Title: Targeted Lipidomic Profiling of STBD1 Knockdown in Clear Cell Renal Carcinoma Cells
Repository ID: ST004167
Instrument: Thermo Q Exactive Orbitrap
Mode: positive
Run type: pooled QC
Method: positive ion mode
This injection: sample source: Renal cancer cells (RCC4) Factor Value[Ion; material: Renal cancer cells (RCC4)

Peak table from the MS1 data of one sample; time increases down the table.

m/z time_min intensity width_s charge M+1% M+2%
210.133 0.77 2.3e7 6 - - -
238.165 0.77 4.3e6 4 - - -
204.123 0.77 2.9e6 4 - - -
292.073 0.77 2.2e6 4 - - -
282.191 0.77 1.9e6 4 - - -
432.280 0.77 1.0e6 4 - - -
280.092 0.79 1.8e7 6 1 8 -
232.115 0.79 1.0e7 4 - - -
210.050 0.79 5.1e6 4 - - -
226.951 0.79 4.3e6 4 - - -
216.923 0.79 2.0e6 9 - - -
261.131 0.79 2.0e6 9 - - -
216.121 0.79 1.9e6 4 - - -
260.147 0.79 1.3e6 6 - - -
226.045 0.79 1.3e6 4 - - -
217.105 0.79 1.3e6 7 - - -
275.110 0.79 1.0e6 4 - - -
283.175 0.79 9.8e5 6 - - -
388.254 0.79 9.7e5 6 - - -
321.131 0.82 1.9e6 5 - - -
245.136 0.82 1.0e6 5 - - -
307.044 0.82 9.5e5 7 - - -
306.264 0.84 3.2e6 6 - - -
296.066 0.84 2.3e6 6 - - -
337.105 0.84 1.6e6 9 - - -
218.211 0.87 2.4e7 6 1 13 -
262.237 0.87 1.1e7 7 1 15 -
290.269 0.89 1.5e7 7 1 18 -
246.243 0.92 5.0e7 7 1 16 -
202.217 0.94 1.8e6 4 - - -
453.167 0.96 4.2e8 10 1 25 7
502.316 0.96 4.9e7 10 1 34 6
867.372 0.96 2.8e7 8 1 57 20
477.380 0.96 1.8e7 7 1 24 -
488.301 0.96 1.6e7 11 1 36 -
460.269 0.96 1.4e7 13 - - -
376.259 0.96 8.6e6 8 1 23 -
393.286 0.96 6.3e6 7 - - -
458.254 0.96 4.3e6 8 - - -
296.121 0.96 3.4e6 10 - - -
415.211 0.98 1.4e9 10 1 28 5
432.238 0.98 2.1e8 9 1 28 5
281.138 0.98 5.2e7 10 1 18 2
846.442 0.98 2.3e7 7 1 56 15
381.832 0.98 5.9e6 8 - - -
460.252 0.98 3.5e6 13 - - -
463.364 0.98 3.1e6 8 - - -
454.312 0.98 2.6e6 7 - - -
452.028 0.98 2.5e6 9 - - -
279.123 0.98 2.5e6 7 - - -
382.717 0.98 2.4e6 8 - - -
397.201 1.00 2.1e7 9 1 34 -
414.212 1.00 6.4e6 8 - - -
277.107 1.00 3.0e6 7 - - -
399.172 1.00 2.7e6 7 - - -
381.059 1.00 1.8e6 7 - - -
263.128 1.00 1.5e6 5 - - -
362.326 1.02 4.1e7 9 1 20 -
516.332 1.02 3.2e7 11 1 34 -
437.193 1.02 2.9e7 11 1 28 6
295.118 1.02 1.9e7 10 - - -
406.352 1.02 6.7e6 9 - - -
851.397 1.02 4.0e6 6 1 42 -
450.379 1.02 1.9e6 4 - - -
318.300 1.03 1.5e8 8 1 20 -
474.285 1.03 2.4e7 14 1 30 7
446.254 1.03 1.4e7 14 1 31 -
418.220 1.03 6.6e6 10 - - -
564.194 1.03 2.3e6 5 - - -
273.738 1.03 1.6e6 6 - - -
703.214 1.03 1.5e6 6 - - -
340.282 1.04 4.2e6 6 - - -
701.012 1.04 4.1e6 6 - - -
688.478 1.04 3.2e6 3 - - -
274.813 1.04 1.8e6 4 - - -
473.265 1.05 2.6e6 11 - - -
274.274 1.07 3.4e8 8 1 17 2
459.248 1.07 1.1e7 14 - - -
644.452 1.07 9.1e6 6 1 35 -
294.398 1.07 1.8e6 7 - - -
785.991 1.07 1.4e6 7 - - -
220.411 1.07 1.1e6 6 - - -
230.248 1.09 1.6e7 8 1 20 -
334.295 1.09 7.0e6 7 1 17 -
461.273 1.09 4.1e6 14 - - -
429.227 1.09 1.9e6 6 - - -
290.269 1.11 2.2e7 7 1 17 -
214.253 1.13 2.1e6 7 - - -
286.310 1.13 1.4e6 6 1 23 -
288.290 1.13 9.9e5 6 - - -
304.300 1.15 7.0e6 7 1 25 -
256.263 1.18 3.9e6 7 1 18 -
272.258 1.18 3.6e6 7 1 17 -
434.384 1.23 9.7e5 8 1 35 -
390.357 1.25 7.5e6 9 1 26 3
412.339 1.25 1.5e6 8 1 27 -
302.305 1.28 1.1e8 8 1 20 2
346.331 1.28 3.7e7 8 1 21 3
368.313 1.28 2.1e6 9 1 23 4
258.279 1.36 6.2e6 8 1 18 -
318.300 1.38 4.1e6 8 1 20 2
332.331 1.46 1.9e6 10 1 24 3
354.337 1.52 1.5e6 11 1 24 2
300.290 1.52 9.4e5 10 1 18 -
418.389 1.65 2.9e6 9 1 25 4
374.363 1.67 1.4e7 9 1 24 3
396.345 1.67 1.3e6 9 1 23 3
330.336 1.70 4.4e7 9 1 23 2
284.331 1.70 1.7e6 8 1 19 -
444.405 1.73 1.5e6 9 1 31 7
570.458 1.73 9.2e5 13 1 32 8
342.373 1.75 1.7e6 11 1 25 -
485.290 1.75 9.8e5 8 1 31 -
400.378 1.78 7.9e6 9 1 24 4
496.340 1.78 3.1e6 11 1 29 5
526.432 1.78 9.6e5 13 1 33 -
356.352 1.81 2.6e7 9 1 23 3
286.310 1.81 4.3e6 9 1 19 2
482.405 1.81 9.4e5 12 1 28 4
529.399 1.86 5.1e7 8 1 30 5
551.381 1.86 1.2e7 8 1 30 5
531.274 1.86 9.5e6 9 1 36 8
528.393 1.86 3.4e6 8 - - -
618.379 1.86 2.1e6 9 1 36 9
522.356 1.86 1.9e6 14 1 32 7
548.301 1.86 1.8e6 9 1 33 6
632.395 1.86 1.6e6 9 1 47 12
567.355 1.88 2.8e6 8 1 26 7
346.331 1.88 2.2e6 9 1 20 -
388.342 1.91 1.1e6 8 1 25 -
344.316 1.93 1.8e6 9 1 22 -
465.453 1.93 1.4e6 12 1 30 5
487.352 1.96 3.7e6 11 1 28 5
637.305 2.01 2.8e7 11 1 35 8
654.332 2.01 2.6e7 9 1 37 8
738.426 2.01 7.6e6 8 1 45 10
659.287 2.01 5.5e6 11 1 36 7
724.410 2.01 4.3e6 9 1 47 10
681.343 2.01 3.1e6 11 1 15 -
696.379 2.01 3.1e6 11 1 25 -
668.347 2.01 2.8e6 11 1 38 8
675.261 2.01 2.4e6 11 1 35 11
682.367 2.01 1.7e6 11 1 51 11
1295.587 2.01 1.5e6 8 1 79 28
710.395 2.01 1.2e6 9 1 43 8
697.362 2.01 1.1e6 8 1 51 10
700.314 2.01 1.0e6 11 1 38 -
402.394 2.34 2.9e6 10 1 28 4
358.368 2.40 1.1e7 10 1 24 3
524.372 2.53 2.1e6 10 1 28 6
270.316 2.72 1.4e6 10 1 21 2
372.347 2.78 1.7e6 10 1 25 3
691.530 2.83 1.0e6 8 1 43 10
408.309 2.89 4.7e6 10 1 23 3
228.196 2.89 3.0e6 10 1 14 1
250.178 2.89 1.4e6 10 1 15 -
424.282 2.91 1.2e6 8 1 22 5
228.196 3.16 1.7e6 10 1 14 -
408.308 3.16 1.5e6 8 1 25 -
250.178 3.16 9.5e5 10 1 14 -
413.324 3.21 2.3e6 8 1 25 4
558.437 4.07 9.4e5 10 1 41 9
747.592 4.15 1.2e6 10 1 42 11
716.401 4.21 2.0e6 11 1 52 18
413.266 4.34 6.1e6 10 1 27 4
391.284 4.34 1.0e6 11 1 25 3
456.441 4.48 3.3e6 10 1 30 5
621.311 4.78 1.2e7 11 1 37 7
659.266 4.78 1.4e6 11 1 35 13
680.385 4.78 1.1e6 11 1 31 7
643.292 4.80 7.3e6 11 1 35 7
722.431 4.80 7.3e6 11 1 45 10
638.337 4.80 5.3e6 11 1 35 7
708.415 4.80 3.1e6 11 1 39 10
665.348 4.80 1.4e6 11 1 17 -
652.353 4.80 1.1e6 11 1 40 9
473.318 4.96 1.1e6 10 1 32 6
368.425 5.10 1.3e6 8 1 27 3
702.215 5.35 9.6e5 8 1 69 50
338.342 5.57 7.5e6 7 1 25 3
484.473 5.87 4.0e6 8 1 35 6
484.473 6.06 3.0e6 8 1 33 6
776.232 6.50 1.0e6 7 - - -
670.467 6.52 2.2e7 6 1 47 11
653.441 6.52 1.2e7 6 1 44 10
740.546 6.52 6.1e6 6 1 43 14
754.561 6.52 5.0e6 6 1 49 15
726.530 6.52 2.3e6 6 1 45 -
712.518 6.52 1.6e6 6 1 52 14
711.494 6.52 1.6e6 6 1 13 -
697.478 6.52 1.5e6 6 1 22 -
684.483 6.52 9.8e5 6 1 41 6
675.423 6.52 9.0e5 6 1 38 9
675.544 6.85 1.4e6 10 1 43 10
556.530 6.96 3.6e6 6 1 36 6
678.507 7.01 4.0e6 11 1 41 9
445.120 7.04 2.4e6 10 1 35 22
701.559 7.04 2.3e6 10 1 41 11
462.147 7.04 1.9e6 10 1 38 24
512.504 7.23 4.4e7 8 1 35 7
